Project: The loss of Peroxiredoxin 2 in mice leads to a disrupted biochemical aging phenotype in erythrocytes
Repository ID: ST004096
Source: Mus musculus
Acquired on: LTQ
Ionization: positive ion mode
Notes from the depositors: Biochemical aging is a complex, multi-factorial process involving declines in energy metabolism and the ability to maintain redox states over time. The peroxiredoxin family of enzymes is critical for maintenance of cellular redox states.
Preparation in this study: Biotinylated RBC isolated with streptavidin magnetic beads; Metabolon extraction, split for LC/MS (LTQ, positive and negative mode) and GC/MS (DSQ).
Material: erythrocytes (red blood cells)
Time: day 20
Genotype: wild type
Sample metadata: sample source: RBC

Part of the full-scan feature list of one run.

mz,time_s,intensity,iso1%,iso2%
212.2,321,2.4e4,-,-
706.6,321,1.8e4,-,-
508.3,321,1.7e4,-,-
295.2,321,5.2e4,-,-
801.1,321,3.5e4,-,-
190.2,321,1.8e4,-,-
504.4,321,1.6e4,-,-
565.3,321,1.5e4,-,-
785.4,322,7.5e4,-,-
425.1,322,6.0e4,-,-
234.1,322,4.9e4,-,-
408.5,322,4.7e4,-,-
716.4,322,4.4e4,-,-
703.5,322,4.0e4,-,-
825.5,322,2.9e4,-,-
850.4,322,2.8e4,-,-
798.6,322,2.5e4,-,-
903.5,322,2.5e4,-,-
252.1,322,1.8e4,-,-
131.2,322,1.7e4,-,-
266.3,322,1.3e4,-,-
379.3,322,7.2e4,-,-
453.3,322,7.1e4,-,-
271.2,322,5.8e4,-,-
388.2,322,3.4e4,-,-
371.4,322,3.3e4,-,-
787.5,322,3.2e4,-,-
788.6,322,2.8e4,-,-
533.4,322,2.8e4,-,-
906.5,322,2.4e4,-,-
682.3,322,2.4e4,-,-
621.5,322,2.3e4,-,-
741.5,322,2.3e4,-,-
724.2,322,2.2e4,-,-
672.9,322,2.1e4,-,-
818.0,322,2.0e4,-,-
586.2,322,1.6e4,-,-
750.3,323,8.1e4,-,-
302.2,323,7.9e4,-,-
287.2,323,6.2e4,-,-
289.2,323,5.6e4,-,-
343.4,323,4.9e4,-,-
519.6,323,4.8e4,-,-
209.2,323,4.3e4,-,-
241.2,323,4.1e4,-,-
147.2,323,4.0e4,-,-
680.2,323,3.3e4,48,-
688.8,323,2.7e4,-,-
729.7,323,2.5e4,-,-
250.2,323,1.8e4,-,-
781.3,323,1.7e4,-,-
709.1,323,1.5e4,-,-
398.2,323,7.7e4,-,-
438.1,323,7.3e4,-,-
393.2,323,5.3e4,-,-
778.6,323,3.8e4,-,-
537.2,323,3.5e4,-,-
708.5,323,2.6e4,-,-
561.9,323,2.4e4,-,-
541.5,323,2.3e4,-,-
800.4,323,2.1e4,-,-
625.6,323,1.8e4,-,-
115.1,323,1.3e4,-,-
598.3,323,1.2e4,-,-
814.4,323,7.2e4,-,-
300.2,323,7.0e4,-,-
538.4,323,3.2e4,-,-
728.2,323,2.3e4,-,-
666.5,323,2.3e4,-,-
616.1,323,2.0e4,-,-
776.8,323,2.0e4,-,-
880.5,323,1.6e4,-,-
436.1,324,8.0e4,-,-
264.1,324,5.6e4,-,-
239.2,324,4.2e4,-,-
236.2,324,3.3e4,-,-
736.6,324,2.6e4,-,-
619.4,324,2.4e4,-,-
718.6,324,2.3e4,-,-
490.2,324,2.3e4,-,-
578.5,324,2.3e4,-,-
882.5,324,1.8e4,-,-
564.2,324,1.8e4,-,-
704.2,324,1.7e4,-,-
904.0,324,3.7e4,-,-
174.3,324,3.3e4,-,-
843.6,324,2.9e4,-,-
485.3,324,2.7e4,-,-
494.6,324,2.5e4,-,-
797.5,324,2.4e4,-,-
840.6,324,1.6e4,-,-
890.4,324,1.4e4,-,-
900.6,324,1.4e4,-,-
352.0,325,8.1e4,-,-
202.1,325,4.6e4,-,-
224.1,325,3.7e4,-,-
487.3,325,3.5e4,-,-
846.2,325,3.2e4,-,-
514.0,325,2.4e4,-,-
652.5,325,1.7e4,-,-
